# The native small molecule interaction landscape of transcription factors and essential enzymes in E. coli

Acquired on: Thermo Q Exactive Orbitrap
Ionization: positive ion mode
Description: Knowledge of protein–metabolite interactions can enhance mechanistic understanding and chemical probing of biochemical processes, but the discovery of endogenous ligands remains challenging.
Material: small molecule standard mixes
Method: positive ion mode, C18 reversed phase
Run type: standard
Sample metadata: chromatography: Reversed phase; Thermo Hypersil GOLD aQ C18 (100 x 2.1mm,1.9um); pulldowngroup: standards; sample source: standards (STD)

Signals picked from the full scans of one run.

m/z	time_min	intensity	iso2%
376.060	3.23	1.1e5	-
224.013	3.23	1.1e5	-
206.139	3.23	1.0e5	-
321.057	3.23	1.0e5	-
292.060	3.23	1.0e5	-
285.064	3.23	1.0e5	-
471.123	3.23	9.9e4	-
331.052	3.23	9.9e4	-
260.045	3.23	9.8e4	-
285.026	3.23	9.3e4	-
373.088	3.23	9.2e4	-
386.946	3.23	9.0e4	-
272.008	3.23	9.0e4	-
256.995	3.23	8.9e4	-
272.034	3.23	8.8e4	-
291.017	3.23	8.7e4	-
207.981	3.23	8.6e4	-
211.977	3.23	8.6e4	-
327.065	3.23	8.2e4	-
230.053	3.23	8.1e4	-
192.009	3.23	8.1e4	-
501.084	3.23	8.0e4	-
286.024	3.23	8.0e4	-
209.048	3.23	7.6e4	-
368.113	3.23	7.3e4	-
259.085	3.23	7.1e4	-
302.997	3.23	7.0e4	-
185.039	3.23	6.2e4	-
481.073	3.23	6.2e4	-
237.976	3.23	6.1e4	-
231.081	3.23	6.1e4	-
368.935	3.23	6.1e4	-
295.066	3.23	6.0e4	-
212.062	3.23	5.9e4	-
228.030	3.23	5.7e4	-
197.060	3.23	5.6e4	-
277.122	3.23	5.6e4	-
262.032	3.23	5.4e4	-
229.987	3.23	5.4e4	-
319.030	3.23	5.4e4	-
363.039	3.23	5.3e4	-
289.037	3.23	5.3e4	-
259.076	3.23	5.3e4	-
216.037	3.23	5.1e4	-
483.061	3.23	5.0e4	-
262.014	3.23	5.0e4	-
473.054	3.23	4.9e4	-
292.019	3.23	4.9e4	-
428.133	3.23	4.8e4	-
153.055	3.23	4.8e4	-
243.958	3.23	4.7e4	-
265.055	3.23	4.7e4	-
303.045	3.23	4.7e4	-
163.060	3.23	4.6e4	-
273.062	3.23	4.5e4	-
399.954	3.23	4.4e4	-
197.039	3.23	4.3e4	-
306.034	3.23	4.2e4	-
335.037	3.23	4.2e4	-
304.087	3.23	4.1e4	-
413.266	3.23	4.0e4	-
208.990	3.23	4.0e4	-
229.065	3.23	3.9e4	-
258.991	3.23	3.9e4	-
277.086	3.23	3.7e4	-
182.097	3.23	3.4e4	-
281.052	3.23	3.1e4	-
196.990	3.23	3.0e4	-
354.134	3.24	3.2e5	-
435.239	3.24	1.8e5	-
276.992	3.24	1.2e5	-
233.081	3.24	4.2e4	-
165.051	3.24	3.8e4	-
160.076	3.26	2.5e5	-
495.193	3.26	1.7e5	-
640.261	3.26	7.3e4	-
422.135	3.26	6.5e4	-
421.161	3.26	6.5e4	-
191.118	3.26	3.7e4	-
244.097	3.28	1.0e5	-
333.144	3.28	6.9e4	-
213.112	3.28	4.9e4	-
195.102	3.28	4.2e4	-
228.102	3.28	4.1e4	-
323.139	3.30	1.6e5	-
425.150	3.30	1.5e5	-
282.124	3.30	1.1e5	-
358.191	3.30	5.8e4	-
199.096	3.30	4.6e4	-
487.141	3.31	1.8e5	-
507.168	3.31	1.7e5	-
177.055	3.31	6.2e4	-
180.984	3.31	4.4e4	-
660.308	3.31	2.8e4	-
198.985	3.31	2.8e4	-
355.039	3.33	3.0e5	30
321.101	3.33	2.6e5	-
353.117	3.33	2.6e5	-
350.081	3.33	2.5e5	-
392.092	3.33	2.4e5	-
261.148	3.33	2.4e5	-
159.117	3.33	2.4e5	-
172.088	3.33	2.3e5	-
397.077	3.33	2.3e5	-
271.151	3.33	2.1e5	-
183.117	3.33	2.1e5	-
347.058	3.33	2.1e5	-
275.073	3.33	1.7e5	-
185.132	3.33	1.7e5	-
171.080	3.33	1.6e5	-
339.138	3.33	1.4e5	-
319.063	3.33	1.3e5	-
335.107	3.33	1.2e5	-
296.186	3.33	1.2e5	-
363.073	3.33	1.2e5	-
170.109	3.33	1.0e5	-
158.109	3.33	9.5e4	-
159.080	3.33	9.4e4	-
155.085	3.33	9.2e4	-
189.091	3.33	9.1e4	-
337.029	3.33	8.7e4	-
165.091	3.33	8.6e4	-
373.113	3.33	8.5e4	-
403.102	3.33	8.5e4	-
310.201	3.33	8.1e4	-
161.096	3.33	7.3e4	-
189.127	3.33	7.2e4	-
303.090	3.33	7.0e4	-
196.088	3.33	7.0e4	-
335.117	3.33	6.9e4	-
214.099	3.33	6.6e4	-
464.993	3.33	6.4e4	-
381.105	3.33	6.1e4	-
420.203	3.33	6.0e4	-
364.097	3.33	5.5e4	-
355.084	3.33	5.4e4	-
367.106	3.33	5.2e4	-
191.143	3.33	5.1e4	-
359.170	3.33	5.0e4	-
334.186	3.33	5.0e4	-
299.398	3.33	4.8e4	-
321.063	3.33	4.7e4	-
369.065	3.33	4.7e4	-
333.118	3.33	4.3e4	-
185.096	3.33	4.2e4	-
153.070	3.33	4.2e4	-
335.078	3.33	4.0e4	-
209.081	3.33	3.8e4	-
167.085	3.33	3.5e4	-
295.928	3.33	3.4e4	-
177.127	3.33	3.2e4	-
151.112	3.33	2.9e4	-
175.112	3.33	2.8e4	-
348.123	3.35	1.3e5	-
699.176	3.35	9.2e4	-
700.182	3.35	8.3e4	-
436.117	3.35	8.3e4	-
395.160	3.35	6.6e4	-
175.075	3.35	4.2e4	-
295.060	3.35	4.1e4	-
178.964	3.35	3.9e4	-
181.065	3.35	3.2e4	-
155.107	3.35	2.9e4	-
297.242	3.35	2.6e4	-
305.128	3.36	2.0e5	-
201.018	3.36	1.6e5	-
220.097	3.36	1.4e5	-
319.144	3.36	1.1e5	-
442.066	3.36	8.1e4	-
450.063	3.36	7.6e4	-
407.159	3.36	7.2e4	-
233.060	3.36	7.1e4	-
183.080	3.36	6.8e4	-
426.092	3.36	6.2e4	-
284.419	3.36	6.1e4	-
209.779	3.36	5.4e4	-
191.034	3.36	4.8e4	-
404.174	3.36	4.6e4	-
467.802	3.36	3.8e4	-
477.051	3.36	3.6e4	-
235.075	3.36	3.6e4	-
297.147	3.36	3.2e4	-
401.162	3.36	3.0e4	-
197.117	3.36	2.7e4	-
165.070	3.36	2.6e4	-
276.087	3.38	3.1e5	-
471.017	3.38	2.2e5	26
380.113	3.38	2.0e5	-
509.144	3.38	1.5e5	-
404.111	3.38	1.5e5	-
223.075	3.38	1.2e5	-
173.023	3.38	1.2e5	-
816.160	3.38	9.4e4	-
357.097	3.38	8.9e4	-
400.175	3.38	8.4e4	-
469.277	3.38	7.9e4	-
418.128	3.38	6.9e4	-
377.128	3.38	5.8e4	-
421.114	3.38	5.6e4	-
197.077	3.38	4.4e4	-
455.160	3.38	3.9e4	-
272.855	3.38	3.0e4	-
189.000	3.38	3.0e4	-
309.907	3.38	2.6e4	-
446.219	3.40	8.4e4	-
401.123	3.40	7.7e4	-
282.883	3.40	5.3e4	-
171.026	3.40	3.1e4	-
305.157	3.40	2.9e4	-
248.900	3.40	2.9e4	-
193.970	3.40	2.8e4	-
425.826	3.40	2.6e4	-
481.400	3.41	2.4e5	-
305.102	3.41	1.9e5	-
307.118	3.41	1.4e5	-
464.373	3.41	7.9e4	-
318.076	3.41	7.4e4	-
290.081	3.41	7.1e4	-
480.187	3.41	6.7e4	-
387.170	3.41	6.3e4	-
306.112	3.41	5.3e4	-
379.165	3.43	2.3e5	-
378.191	3.43	1.8e5	-
284.961	3.43	1.3e5	-
286.958	3.43	9.4e4	-
573.161	3.43	9.4e4	-
200.164	3.43	4.3e4	-
205.051	3.43	3.4e4	-
338.998	3.44	3.0e5	-
241.086	3.44	2.8e5	-
249.034	3.44	2.6e5	-
319.998	3.44	2.6e5	-
292.003	3.44	2.5e5	-
268.966	3.44	2.3e5	-
343.094	3.44	2.3e5	-
247.045	3.44	2.2e5	-
249.021	3.44	1.9e5	-
258.989	3.44	1.9e5	-
239.049	3.44	1.9e5	-
265.015	3.44	1.9e5	-
288.008	3.44	1.8e5	-
287.108	3.44	1.7e5	-
250.956	3.44	1.6e5	-
343.026	3.44	1.6e5	-
247.005	3.44	1.5e5	-
257.081	3.44	1.5e5	-
173.961	3.44	1.5e5	-
192.995	3.44	1.5e5	-
277.029	3.44	1.5e5	-
267.080	3.44	1.4e5	-
277.000	3.44	1.3e5	-
483.180	3.44	1.3e5	-
198.043	3.44	1.2e5	-
301.055	3.44	1.2e5	-
275.000	3.44	1.1e5	-
267.044	3.44	1.1e5	-
208.990	3.44	1.1e5	-
281.060	3.44	1.1e5	-
277.038	3.44	1.1e5	-
214.999	3.44	1.1e5	-
277.998	3.44	1.1e5	-
319.117	3.44	1.0e5	-
464.079	3.44	1.0e5	-
259.987	3.44	1.0e5	-
282.990	3.44	9.6e4	-
306.019	3.44	8.7e4	-
251.000	3.44	8.6e4	-
180.102	3.44	8.2e4	-
185.078	3.44	8.0e4	-
328.970	3.44	7.8e4	-
334.014	3.44	7.6e4	-
327.120	3.44	7.5e4	-
160.052	3.44	7.5e4	-
215.998	3.44	7.4e4	-
282.982	3.44	7.4e4	-
265.083	3.44	7.1e4	-
221.039	3.44	7.1e4	-
270.963	3.44	6.6e4	-
323.026	3.44	5.6e4	-
226.951	3.44	4.8e4	-
223.005	3.44	4.3e4	-
331.115	3.44	4.3e4	-
223.054	3.46	2.3e5	-
308.128	3.46	2.3e5	-
394.050	3.46	2.2e5	-
347.059	3.46	2.1e5	-
395.058	3.46	2.1e5	-
351.081	3.46	2.0e5	-
379.075	3.46	2.0e5	-
445.073	3.46	1.5e5	-
206.995	3.46	1.4e5	-
441.045	3.46	1.2e5	-
248.984	3.46	1.1e5	-
319.042	3.46	8.3e4	-
220.989	3.46	7.5e4	-
233.010	3.46	6.9e4	-
324.008	3.46	6.7e4	-
356.034	3.46	5.8e4	-
289.055	3.46	4.4e4	-
374.901	3.46	3.6e4	-
276.910	3.46	2.8e4	-
266.995	3.48	2.7e5	-
251.049	3.48	2.6e5	-
345.108	3.48	2.6e5	-
294.019	3.48	2.4e5	-
368.034	3.48	2.3e5	-
251.021	3.48	2.2e5	-
237.043	3.48	2.2e5	-
299.003	3.48	2.2e5	-
489.063	3.48	2.1e5	-
252.008	3.48	2.0e5	-
421.175	3.48	1.9e5	-
255.080	3.48	1.7e5	-
187.006	3.48	1.6e5	-
281.010	3.48	1.4e5	-
225.005	3.48	1.3e5	-
367.047	3.48	1.1e5	-
252.018	3.48	1.1e5	-
366.919	3.48	1.1e5	-
283.031	3.48	1.1e5	-
301.031	3.48	1.0e5	-
377.149	3.48	1.0e5	-
221.066	3.48	9.8e4	-
368.045	3.48	9.7e4	-
468.967	3.48	9.5e4	-
219.033	3.48	8.6e4	-
308.034	3.48	8.5e4	-
284.034	3.48	8.3e4	-
446.164	3.48	8.3e4	-
450.955	3.48	8.2e4	-
191.118	3.48	7.8e4	-
248.013	3.48	7.7e4	-
257.011	3.48	7.0e4	-
239.000	3.48	6.7e4	-
399.084	3.48	6.5e4	-
269.042	3.48	6.5e4	-
525.234	3.48	6.4e4	-
256.014	3.48	6.4e4	-
241.038	3.48	6.2e4	-
313.019	3.48	6.2e4	-
281.077	3.48	6.1e4	-
256.966	3.48	6.1e4	-
315.047	3.48	6.0e4	-
396.966	3.48	5.9e4	-
312.011	3.48	5.9e4	-
187.039	3.48	5.5e4	-
239.076	3.48	5.5e4	-
270.018	3.48	5.4e4	-
479.181	3.48	4.8e4	-
227.001	3.48	4.6e4	-
383.958	3.48	3.6e4	-
309.227	3.48	3.0e4	-
465.112	3.49	2.5e5	-
602.086	3.49	2.3e5	-
349.085	3.49	2.2e5	-
408.120	3.49	2.2e5	-
603.093	3.49	2.2e5	-
331.049	3.49	1.7e5	-
407.024	3.49	1.6e5	-
319.098	3.49	1.5e5	-
573.133	3.49	1.4e5	-
386.138	3.49	1.4e5	-
224.107	3.49	1.3e5	-
222.113	3.49	1.2e5	-
364.165	3.49	1.1e5	-
342.019	3.49	1.1e5	-
217.859	3.49	9.5e4	-
345.026	3.49	7.9e4	-
360.029	3.49	7.8e4	-
328.003	3.49	7.7e4	-
333.006	3.49	7.1e4	-
359.008	3.49	6.8e4	-
363.065	3.49	5.2e4	-
315.103	3.49	4.8e4	-
196.112	3.49	4.3e4	-
280.096	3.49	4.0e4	-
191.000	3.49	3.1e4	-
372.134	3.51	2.7e5	-
425.149	3.51	2.4e5	-
510.155	3.51	2.3e5	-
313.070	3.51	8.1e4	-
245.117	3.53	3.6e4	-
240.078	3.53	3.3e4	-
263.107	3.54	2.0e5	-
501.168	3.54	1.9e5	-
452.149	3.54	1.6e5	-
375.138	3.54	1.5e5	-
319.088	3.54	1.3e5	-
265.102	3.54	1.1e5	-
415.985	3.54	9.2e4	-
403.104	3.54	8.8e4	-
348.070	3.54	8.5e4	-
389.126	3.54	7.2e4	-
433.025	3.54	7.1e4	-
337.090	3.54	6.8e4	-
401.125	3.54	6.5e4	-
391.162	3.54	5.6e4	-
407.138	3.54	5.5e4	-
334.053	3.54	5.2e4	-
303.119	3.54	4.2e4	-
